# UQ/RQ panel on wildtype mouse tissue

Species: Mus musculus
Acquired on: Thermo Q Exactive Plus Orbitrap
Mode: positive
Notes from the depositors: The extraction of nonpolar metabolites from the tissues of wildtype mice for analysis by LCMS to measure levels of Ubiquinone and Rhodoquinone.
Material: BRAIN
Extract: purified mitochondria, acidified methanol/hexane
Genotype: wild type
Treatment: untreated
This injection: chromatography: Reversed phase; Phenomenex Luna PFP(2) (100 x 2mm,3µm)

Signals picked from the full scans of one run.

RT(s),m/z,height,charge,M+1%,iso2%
271,677.495,1.0e5,-,-,-
271,713.448,9.9e4,-,-,-
271,952.772,9.7e4,-,-,-
271,841.130,9.5e4,-,-,-
271,743.433,9.3e4,-,-,-
271,727.588,6.6e4,-,-,-
271,670.418,4.2e4,-,-,-
272,667.532,1.4e5,-,-,-
272,617.511,9.9e4,-,-,-
272,912.746,8.0e4,-,-,-
272,639.508,6.0e4,-,-,-
273,750.514,1.0e5,-,-,-
273,717.566,9.7e4,-,-,-
273,733.537,8.1e4,-,-,-
273,707.489,8.0e4,-,-,-
273,673.528,9.6e4,-,-,-
273,925.744,9.1e4,-,-,-
273,773.612,8.8e4,-,-,-
273,873.740,6.6e4,-,-,-
273,942.720,6.2e4,-,-,-
273,933.694,6.2e4,-,-,-
273,931.712,5.6e4,-,-,-
274,844.646,1.4e5,-,-,-
274,719.538,1.1e5,-,-,-
274,680.612,1.2e5,1,42,50
274,742.595,6.3e4,-,-,-
274,656.549,5.7e4,-,-,-
274,744.453,5.2e4,-,-,-
274,724.639,5.0e4,-,-,-
274,980.780,4.9e4,-,-,-
274,678.605,4.9e4,-,-,-
274,692.630,3.3e4,-,-,-
275,724.512,1.2e5,-,-,-
275,952.786,7.9e4,-,-,-
275,870.711,6.3e4,-,-,-
275,694.638,6.3e4,-,-,-
275,911.769,4.6e4,-,-,-
275,701.433,4.1e4,-,-,-
275,622.409,4.1e4,-,-,-
276,621.415,1.1e5,-,-,-
276,732.645,3.1e4,-,-,-
276,802.688,7.9e4,-,-,-
276,662.444,4.8e4,-,-,-
276,600.581,4.0e4,-,-,-
276,638.435,3.6e4,-,-,-
277,781.687,7.3e4,-,-,-
277,659.435,5.1e4,-,-,-
277,958.671,4.6e4,-,-,-
277,660.443,4.6e4,-,-,-
277,668.477,3.9e4,-,-,-
277,658.449,3.1e4,-,-,-
277,614.545,1.3e5,-,-,-
277,786.590,9.5e4,-,-,-
277,686.401,8.4e4,-,-,-
277,956.869,7.2e4,-,-,-
277,644.600,4.9e4,-,-,-
277,626.592,4.1e4,-,-,-
277,688.516,3.9e4,-,-,-
277,783.565,3.0e4,-,-,-
278,960.777,1.2e5,-,-,-
278,662.595,1.0e5,-,-,-
278,650.623,6.4e4,-,-,-
278,663.590,6.2e4,-,-,-
278,631.621,5.6e4,-,-,-
278,702.533,4.1e4,-,-,-
278,934.765,3.6e4,-,-,-
278,646.486,3.0e4,-,-,-
279,733.549,6.1e4,-,-,-
279,863.623,5.9e4,-,-,-
279,818.598,4.7e4,-,-,-
279,611.460,4.5e4,1,26,-
279,804.590,4.4e4,-,-,-
279,638.588,4.2e4,-,-,-
279,696.640,4.2e4,-,-,-
279,859.685,4.2e4,-,-,-
279,656.549,3.8e4,-,-,-
279,924.793,3.8e4,-,-,-
279,624.501,3.7e4,-,-,-
279,689.628,3.3e4,-,-,-
279,643.532,2.9e4,-,-,-
279,871.698,2.8e4,-,-,-
279,741.460,1.0e5,-,-,-
279,858.667,7.4e4,-,-,-
279,722.657,6.8e4,-,-,-
279,688.605,5.9e4,-,-,-
279,672.527,5.2e4,-,-,-
279,855.724,4.3e4,-,-,-
279,700.581,3.8e4,-,-,-
279,896.754,3.3e4,-,-,-
279,756.622,3.0e4,-,-,-
279,928.732,2.7e4,-,-,-
280,714.591,9.8e4,-,-,-
280,624.603,7.7e4,-,-,-
280,904.711,6.5e4,-,-,-
280,930.736,5.9e4,-,-,-
280,691.513,5.5e4,-,-,-
280,721.642,4.8e4,-,-,-
280,860.696,1.2e5,-,-,-
280,831.712,7.2e4,-,-,-
280,649.433,6.8e4,-,-,-
